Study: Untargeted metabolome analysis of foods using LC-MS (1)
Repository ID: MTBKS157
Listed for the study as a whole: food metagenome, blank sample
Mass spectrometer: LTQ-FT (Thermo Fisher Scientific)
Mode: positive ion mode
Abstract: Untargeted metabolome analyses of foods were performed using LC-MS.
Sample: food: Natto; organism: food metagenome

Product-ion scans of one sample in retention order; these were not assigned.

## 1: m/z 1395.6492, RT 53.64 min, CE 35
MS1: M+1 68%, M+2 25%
data = [(422.194, 55), (576.229, 72), (738.460, 48), (739.381, 67), (766.354, 83), (951.562, 53), (953.594, 67), (960.937, 91), (982.252, 79), (1183.715, 100), (1191.404, 56), (1219.815, 68), (1224.236, 78), (1303.743, 90)]

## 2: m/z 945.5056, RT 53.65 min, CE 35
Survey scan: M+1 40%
data = [(349.012, 48), (539.744, 51), (572.427, 46), (589.525, 53), (658.458, 100), (683.317, 52), (702.523, 45), (714.552, 46), (780.352, 68), (797.644, 48), (814.860, 46), (868.811, 88), (888.749, 52), (927.035, 88)]

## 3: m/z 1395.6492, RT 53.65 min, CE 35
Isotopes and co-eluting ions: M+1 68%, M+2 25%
data = [(503.520, 31), (536.260, 53), (567.887, 19), (591.926, 51), (1049.879, 22), (1066.843, 69), (1214.052, 17), (1224.195, 20), (1246.776, 24), (1271.001, 35), (1334.176, 21), (1355.979, 95), (1367.314, 100), (1378.327, 35)]

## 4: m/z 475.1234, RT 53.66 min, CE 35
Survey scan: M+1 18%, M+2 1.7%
data = [(271.066, 100)]

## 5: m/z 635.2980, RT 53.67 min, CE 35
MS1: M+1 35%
data = [(214.072, 7), (263.170, 64), (345.293, 8), (356.240, 7), (373.151, 100), (469.882, 4), (504.198, 18), (617.292, 5), (618.322, 4)]

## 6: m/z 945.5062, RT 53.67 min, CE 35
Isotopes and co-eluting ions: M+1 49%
data = [(439.382, 52), (686.448, 50), (717.473, 55), (766.326, 53), (779.653, 47), (798.234, 44), (799.499, 40), (865.164, 44), (879.173, 47), (880.061, 61), (894.658, 66), (901.613, 100), (921.455, 47), (927.417, 49)]

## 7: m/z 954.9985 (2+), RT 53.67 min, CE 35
data = [(623.318, 18), (817.607, 51), (845.911, 24), (889.267, 53), (1199.643, 18), (1286.712, 49), (1287.776, 25), (1357.727, 25), (1486.753, 43), (1487.800, 21), (1868.917, 18), (1897.368, 100), (1904.379, 55), (1908.434, 86)]

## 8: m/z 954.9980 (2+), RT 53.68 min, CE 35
data = [(623.265, 24), (817.410, 48), (823.307, 19), (824.135, 25), (831.777, 21), (832.583, 27), (845.934, 30), (889.372, 100), (930.357, 18), (936.939, 28), (1286.716, 72), (1357.792, 52), (1486.876, 58), (1905.077, 23)]

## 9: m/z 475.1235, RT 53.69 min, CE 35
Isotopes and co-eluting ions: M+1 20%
data = [(271.089, 100), (272.074, 64), (457.270, 2)]

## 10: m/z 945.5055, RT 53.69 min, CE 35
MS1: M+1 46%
data = [(640.451, 100), (643.209, 64), (700.044, 72), (776.526, 70), (798.477, 48), (830.481, 96), (846.981, 50), (848.596, 65), (885.331, 59), (890.889, 53), (901.194, 44), (909.658, 72), (917.565, 80), (931.937, 46)]

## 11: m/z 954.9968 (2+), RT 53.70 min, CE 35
data = [(817.662, 87), (832.543, 39), (846.367, 38), (880.755, 43), (888.931, 42), (889.697, 65), (937.216, 39), (1199.667, 41), (1286.762, 100), (1287.873, 42), (1357.784, 44), (1486.785, 69), (1826.370, 41), (1852.693, 77)]

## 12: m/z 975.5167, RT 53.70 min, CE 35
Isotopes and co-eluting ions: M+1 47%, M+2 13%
data = [(623.850, 45), (709.103, 42), (745.471, 49), (793.401, 41), (798.135, 49), (811.250, 77), (827.947, 44), (846.053, 58), (881.948, 52), (910.591, 40), (926.544, 100), (928.992, 67), (931.811, 92), (942.320, 72)]

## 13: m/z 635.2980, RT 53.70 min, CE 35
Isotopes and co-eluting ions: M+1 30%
data = [(214.069, 11), (263.141, 65), (264.243, 16), (345.126, 14), (356.230, 11), (357.228, 8), (373.126, 100), (374.139, 67), (376.225, 8), (471.194, 8), (504.196, 34), (505.171, 25), (521.257, 23), (618.361, 19)]

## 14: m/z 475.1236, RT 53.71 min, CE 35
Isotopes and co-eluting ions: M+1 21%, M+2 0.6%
data = [(271.089, 89), (272.106, 100), (457.246, 3)]

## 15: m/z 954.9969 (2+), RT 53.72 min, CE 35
data = [(623.357, 45), (817.361, 68), (817.998, 34), (823.735, 48), (832.364, 34), (880.699, 54), (889.389, 86), (890.017, 52), (937.117, 51), (1199.671, 43), (1286.734, 100), (1357.685, 65), (1486.828, 90), (1862.291, 33)]

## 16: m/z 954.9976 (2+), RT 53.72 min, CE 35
data = [(817.396, 60), (823.493, 55), (832.211, 100), (845.957, 48), (880.665, 49), (888.609, 64), (889.388, 93), (1199.752, 47), (1286.730, 96), (1357.855, 63), (1486.791, 94), (1708.501, 49), (1879.583, 44), (1895.785, 63)]

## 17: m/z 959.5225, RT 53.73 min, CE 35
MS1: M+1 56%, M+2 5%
data = [(683.379, 100), (719.660, 50), (731.240, 72), (794.081, 29), (812.514, 36), (816.362, 33), (826.147, 49), (851.519, 57), (872.115, 49), (904.009, 59), (915.065, 54), (924.730, 33), (931.128, 60), (941.829, 31)]

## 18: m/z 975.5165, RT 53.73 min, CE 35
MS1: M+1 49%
data = [(599.702, 38), (629.374, 41), (747.476, 43), (793.583, 72), (811.366, 53), (844.537, 77), (845.450, 57), (869.115, 47), (877.572, 41), (910.578, 88), (911.394, 52), (931.873, 60), (958.561, 41), (961.671, 100)]

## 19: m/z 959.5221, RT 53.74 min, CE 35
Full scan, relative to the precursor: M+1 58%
data = [(634.300, 68), (683.443, 100), (718.953, 35), (731.136, 58), (828.390, 44), (832.093, 59), (844.479, 47), (853.629, 37), (883.983, 37), (907.836, 71), (915.265, 41), (920.731, 67), (922.824, 46), (933.621, 55)]

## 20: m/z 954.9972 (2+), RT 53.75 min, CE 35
data = [(623.407, 39), (817.471, 100), (823.098, 38), (831.810, 63), (832.621, 55), (846.035, 56), (880.606, 34), (888.534, 66), (889.484, 74), (1199.608, 46), (1286.724, 97), (1357.687, 85), (1486.790, 86), (1896.324, 62)]

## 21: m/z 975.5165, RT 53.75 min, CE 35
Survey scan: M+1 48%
data = [(439.429, 47), (457.210, 27), (615.284, 100), (633.192, 32), (793.510, 30), (811.342, 22), (813.268, 36), (827.303, 23), (844.407, 44), (845.525, 44), (909.915, 37), (938.254, 30), (957.309, 37), (958.337, 76)]

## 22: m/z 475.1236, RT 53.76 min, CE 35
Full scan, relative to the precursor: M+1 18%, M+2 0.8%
data = [(271.089, 89), (272.086, 100), (457.378, 2)]

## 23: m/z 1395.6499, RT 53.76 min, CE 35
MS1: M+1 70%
data = [(823.051, 41), (1028.935, 46), (1070.827, 36), (1181.306, 100), (1205.939, 74), (1208.454, 44), (1238.196, 61), (1272.847, 38), (1274.033, 38), (1309.247, 32), (1319.994, 62), (1323.039, 34), (1351.469, 80), (1373.141, 33)]

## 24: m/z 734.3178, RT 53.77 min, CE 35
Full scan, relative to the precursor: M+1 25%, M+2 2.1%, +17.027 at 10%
data = [(390.146, 8), (461.385, 6), (475.013, 7), (489.233, 43), (490.312, 7), (503.253, 4), (557.128, 4), (574.377, 11), (588.222, 49), (602.273, 100), (603.351, 26), (645.227, 13), (715.435, 17), (716.380, 17)]

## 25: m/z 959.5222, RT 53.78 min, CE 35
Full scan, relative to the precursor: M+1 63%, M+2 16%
data = [(669.137, 41), (683.534, 46), (737.379, 29), (741.605, 52), (823.704, 26), (827.408, 40), (828.011, 53), (829.789, 26), (854.434, 51), (860.671, 26), (922.703, 63), (941.494, 100), (942.597, 84), (943.407, 42)]

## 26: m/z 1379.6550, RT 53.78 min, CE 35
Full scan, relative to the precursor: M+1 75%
data = [(779.563, 30), (806.302, 54), (867.799, 100), (960.946, 55), (1040.517, 41), (1084.365, 31), (1100.786, 51), (1126.295, 42), (1128.596, 35), (1274.559, 46), (1285.948, 40), (1300.035, 32), (1350.957, 46), (1360.536, 52)]

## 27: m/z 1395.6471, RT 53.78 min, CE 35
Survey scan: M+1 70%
data = [(541.013, 100), (945.062, 38), (954.549, 36), (1054.191, 84), (1064.761, 56), (1109.748, 13), (1316.062, 66), (1352.746, 31), (1377.784, 60)]

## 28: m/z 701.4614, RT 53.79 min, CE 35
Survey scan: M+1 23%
data = [(325.991, 6), (429.283, 6), (439.339, 9), (441.369, 17), (445.270, 3), (457.323, 27), (471.300, 4), (473.303, 7), (542.316, 11), (552.386, 10), (570.349, 100), (584.456, 7), (586.332, 13), (683.502, 18)]

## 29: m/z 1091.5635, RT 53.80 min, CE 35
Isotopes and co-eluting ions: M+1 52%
data = [(697.638, 39), (813.828, 33), (842.983, 54), (856.594, 59), (861.291, 41), (876.568, 25), (916.754, 33), (932.328, 49), (960.574, 100), (972.645, 46), (978.702, 23), (1061.746, 33), (1073.768, 57), (1074.884, 38)]

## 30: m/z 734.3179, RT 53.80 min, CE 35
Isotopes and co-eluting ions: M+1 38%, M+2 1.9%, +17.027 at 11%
data = [(390.191, 8), (461.275, 7), (475.130, 4), (489.166, 34), (490.245, 7), (574.299, 12), (588.133, 30), (602.299, 100), (603.362, 22), (645.264, 5), (715.399, 16), (716.418, 8)]

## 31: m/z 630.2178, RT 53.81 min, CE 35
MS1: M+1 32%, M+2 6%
data = [(255.155, 100), (351.207, 2), (499.279, 3), (548.244, 3), (585.616, 4), (586.370, 4), (593.391, 3), (611.454, 6)]

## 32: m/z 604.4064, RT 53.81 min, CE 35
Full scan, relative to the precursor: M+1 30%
data = [(247.099, 4), (261.110, 5), (326.223, 6), (360.109, 21), (374.135, 9), (392.221, 6), (428.237, 3), (439.223, 5), (445.287, 31), (473.239, 100), (487.462, 5), (558.342, 5), (585.764, 3), (586.396, 24)]

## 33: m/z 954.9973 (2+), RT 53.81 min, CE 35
data = [(623.252, 42), (817.856, 100), (824.331, 45), (846.622, 55), (880.846, 60), (889.791, 75), (890.415, 39), (937.721, 46), (1286.781, 41), (1287.763, 71), (1357.778, 45), (1358.792, 60), (1486.826, 41), (1487.849, 75)]

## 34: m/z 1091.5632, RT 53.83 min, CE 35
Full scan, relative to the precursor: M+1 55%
data = [(432.683, 100), (488.379, 33), (585.239, 20), (611.183, 35), (804.478, 23), (811.427, 35), (878.126, 56), (931.907, 91), (977.143, 28), (988.153, 49), (1012.840, 25), (1045.317, 33), (1072.969, 62), (1074.150, 49)]

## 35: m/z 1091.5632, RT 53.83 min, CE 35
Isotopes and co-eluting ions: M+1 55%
data = [(766.635, 25), (799.434, 19), (828.588, 39), (838.406, 24), (858.357, 17), (879.628, 24), (911.585, 27), (922.635, 29), (927.537, 22), (970.101, 23), (1009.520, 25), (1017.179, 20), (1035.185, 19), (1074.017, 100)]

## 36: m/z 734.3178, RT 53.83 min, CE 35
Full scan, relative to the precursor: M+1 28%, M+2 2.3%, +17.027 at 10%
data = [(376.232, 3), (390.173, 7), (461.269, 5), (489.198, 40), (490.243, 5), (503.244, 7), (557.276, 4), (574.283, 13), (588.157, 9), (602.322, 100), (603.320, 17), (618.290, 2), (715.367, 16), (716.323, 6)]

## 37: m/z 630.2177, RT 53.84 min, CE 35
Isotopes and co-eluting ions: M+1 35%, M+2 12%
data = [(255.037, 100), (499.428, 3), (586.052, 5), (611.154, 4), (612.356, 6)]

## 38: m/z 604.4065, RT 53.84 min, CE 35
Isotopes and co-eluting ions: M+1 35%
data = [(227.144, 4), (247.092, 3), (260.985, 4), (326.078, 4), (360.255, 19), (374.172, 5), (428.225, 3), (439.260, 3), (445.277, 24), (473.176, 100), (487.172, 2), (558.440, 11), (567.996, 2), (586.223, 11)]

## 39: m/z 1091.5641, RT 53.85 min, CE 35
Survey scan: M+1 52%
data = [(764.590, 62), (853.191, 52), (887.497, 58), (903.691, 79), (915.016, 60), (943.924, 74), (944.758, 53), (959.524, 49), (960.655, 52), (964.330, 67), (975.745, 56), (1005.897, 87), (1045.565, 100), (1047.030, 47)]

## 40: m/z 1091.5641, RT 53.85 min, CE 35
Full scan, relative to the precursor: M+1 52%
data = [(739.227, 51), (756.593, 46), (814.867, 35), (843.271, 35), (864.609, 36), (870.416, 36), (908.541, 33), (935.144, 60), (958.645, 47), (969.622, 33), (970.524, 100), (974.725, 38), (985.868, 38), (1060.308, 36)]

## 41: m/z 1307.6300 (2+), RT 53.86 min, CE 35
data = [(1891.563, 15), (1935.718, 18), (1937.839, 54), (1942.870, 100), (1951.507, 49), (1967.220, 22), (1973.010, 57), (1973.669, 48), (1978.392, 21), (1979.722, 19), (1985.347, 70), (1991.266, 15), (1997.281, 17), (1998.069, 21)]

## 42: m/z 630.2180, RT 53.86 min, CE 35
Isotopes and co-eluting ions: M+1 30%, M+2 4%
data = [(199.160, 2), (255.128, 100), (352.270, 2), (498.176, 2), (585.941, 9), (611.110, 4), (612.391, 4)]

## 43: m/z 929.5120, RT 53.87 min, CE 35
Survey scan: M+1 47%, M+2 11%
data = [(635.397, 73), (651.317, 47), (695.482, 45), (731.488, 53), (747.813, 49), (764.505, 74), (785.565, 47), (798.645, 77), (812.592, 69), (814.661, 55), (818.790, 97), (848.226, 50), (865.705, 66), (911.296, 100)]

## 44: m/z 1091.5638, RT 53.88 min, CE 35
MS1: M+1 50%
data = [(731.242, 34), (751.258, 37), (759.265, 74), (831.530, 36), (836.857, 34), (906.296, 24), (960.191, 47), (990.232, 25), (1015.547, 30), (1035.759, 38), (1057.701, 35), (1058.449, 36), (1074.024, 100), (1075.302, 26)]

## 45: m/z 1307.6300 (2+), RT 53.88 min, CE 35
data = [(1852.228, 8), (1913.978, 6), (1918.204, 25), (1949.347, 16), (1954.628, 80), (1956.504, 8), (1957.288, 11), (1965.454, 9), (1974.700, 40), (1978.489, 36), (1985.754, 100), (1987.646, 20), (1991.233, 21), (1999.496, 9)]

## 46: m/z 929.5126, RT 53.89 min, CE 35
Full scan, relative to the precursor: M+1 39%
data = [(634.694, 43), (644.615, 34), (651.332, 39), (700.446, 22), (752.421, 26), (764.510, 75), (798.539, 100), (824.630, 32), (828.016, 41), (870.194, 43), (871.641, 33), (874.442, 28), (890.972, 23), (911.471, 62)]

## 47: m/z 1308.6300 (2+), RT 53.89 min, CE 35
data = [(1846.162, 75), (1855.180, 21), (1856.601, 100), (1914.151, 27), (1921.920, 30), (1938.713, 61), (1954.755, 24), (1966.860, 28), (1976.921, 28), (1983.631, 20), (1992.101, 21), (1994.585, 41), (1995.929, 21), (1998.349, 88)]

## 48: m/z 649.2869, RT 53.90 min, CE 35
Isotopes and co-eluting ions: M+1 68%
data = [(387.307, 53), (404.440, 52), (481.040, 55), (482.357, 75), (517.403, 60), (549.348, 56), (560.248, 100), (564.573, 51), (578.359, 88), (582.989, 50), (606.276, 54), (616.383, 54), (630.487, 52), (631.409, 57)]

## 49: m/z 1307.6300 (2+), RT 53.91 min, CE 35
data = [(1906.730, 31), (1908.998, 38), (1931.667, 100), (1958.440, 16), (1960.613, 17), (1974.907, 13), (1976.037, 36), (1981.115, 22), (1988.581, 26), (1989.508, 18), (1990.202, 12), (1992.533, 66), (1996.169, 11), (1997.855, 49)]

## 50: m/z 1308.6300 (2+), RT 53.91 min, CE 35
data = [(1908.750, 29), (1911.624, 100), (1913.936, 15), (1947.188, 59), (1955.664, 15), (1961.455, 60), (1972.943, 43), (1974.975, 64), (1981.575, 25), (1983.007, 18), (1989.199, 20), (1992.669, 17), (1994.120, 42), (1996.013, 19)]

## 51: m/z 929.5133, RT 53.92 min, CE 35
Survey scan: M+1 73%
data = [(667.503, 28), (683.471, 27), (684.466, 28), (685.400, 29), (748.511, 30), (763.660, 40), (764.498, 48), (797.573, 33), (798.471, 100), (813.383, 26), (814.461, 34), (854.056, 33), (910.537, 30), (911.590, 93)]

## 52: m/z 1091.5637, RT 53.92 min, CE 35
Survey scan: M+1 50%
data = [(670.469, 48), (730.837, 43), (784.348, 43), (796.537, 58), (857.727, 37), (899.192, 37), (927.198, 48), (971.926, 94), (983.811, 86), (1001.040, 40), (1037.116, 76), (1049.670, 100), (1068.667, 43), (1075.199, 72)]

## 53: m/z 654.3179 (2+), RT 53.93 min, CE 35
data = [(410.187, 45), (489.209, 80), (495.966, 46), (536.361, 75), (567.368, 63), (632.224, 44), (635.637, 100), (636.543, 99), (638.456, 59), (642.488, 75), (774.036, 48), (780.924, 85), (842.011, 50), (847.650, 55)]

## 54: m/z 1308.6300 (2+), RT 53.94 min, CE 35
data = [(1817.451, 17), (1871.323, 32), (1883.267, 24), (1913.775, 31), (1932.192, 26), (1952.454, 21), (1959.611, 29), (1960.474, 69), (1976.845, 32), (1982.001, 100), (1985.421, 11), (1988.238, 30), (1993.726, 32), (1995.596, 33)]

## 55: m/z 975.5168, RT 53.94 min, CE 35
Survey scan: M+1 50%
data = [(483.771, 56), (772.413, 37), (802.879, 45), (815.401, 45), (826.314, 100), (827.955, 45), (830.391, 42), (844.335, 52), (931.496, 43), (933.259, 81), (938.596, 46), (941.289, 93), (958.906, 89), (966.815, 51)]

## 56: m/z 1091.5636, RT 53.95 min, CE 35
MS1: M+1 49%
data = [(577.202, 52), (592.013, 46), (706.671, 100), (763.249, 62), (786.659, 48), (833.075, 58), (946.538, 67), (948.535, 50), (954.120, 37), (955.186, 32), (956.889, 72), (1061.404, 42), (1070.028, 31), (1079.616, 57)]

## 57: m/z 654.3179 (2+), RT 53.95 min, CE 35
data = [(522.413, 44), (523.355, 46), (569.349, 36), (588.634, 42), (613.416, 50), (635.682, 77), (636.359, 100), (637.214, 36), (645.044, 35), (693.294, 32), (744.431, 31), (799.722, 77), (833.025, 32), (889.013, 39)]

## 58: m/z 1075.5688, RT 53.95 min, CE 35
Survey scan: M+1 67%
data = [(780.709, 41), (796.096, 40), (810.652, 29), (859.345, 68), (872.536, 100), (912.462, 61), (943.742, 25), (947.946, 66), (957.120, 25), (961.570, 31), (962.464, 27), (983.728, 31), (1010.041, 30), (1028.543, 42)]

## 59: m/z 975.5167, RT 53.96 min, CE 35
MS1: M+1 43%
data = [(461.334, 23), (486.231, 33), (602.647, 19), (631.554, 28), (643.346, 21), (715.530, 30), (771.161, 35), (816.185, 26), (843.449, 100), (881.603, 27), (904.817, 21), (927.900, 22), (930.886, 40), (961.099, 30)]

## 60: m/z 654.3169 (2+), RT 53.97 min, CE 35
data = [(423.057, 30), (523.179, 33), (537.128, 31), (567.461, 47), (622.389, 38), (636.260, 100), (639.944, 46), (695.430, 38), (719.819, 72), (750.433, 35), (816.080, 30), (827.822, 36), (868.467, 37), (939.170, 27)]
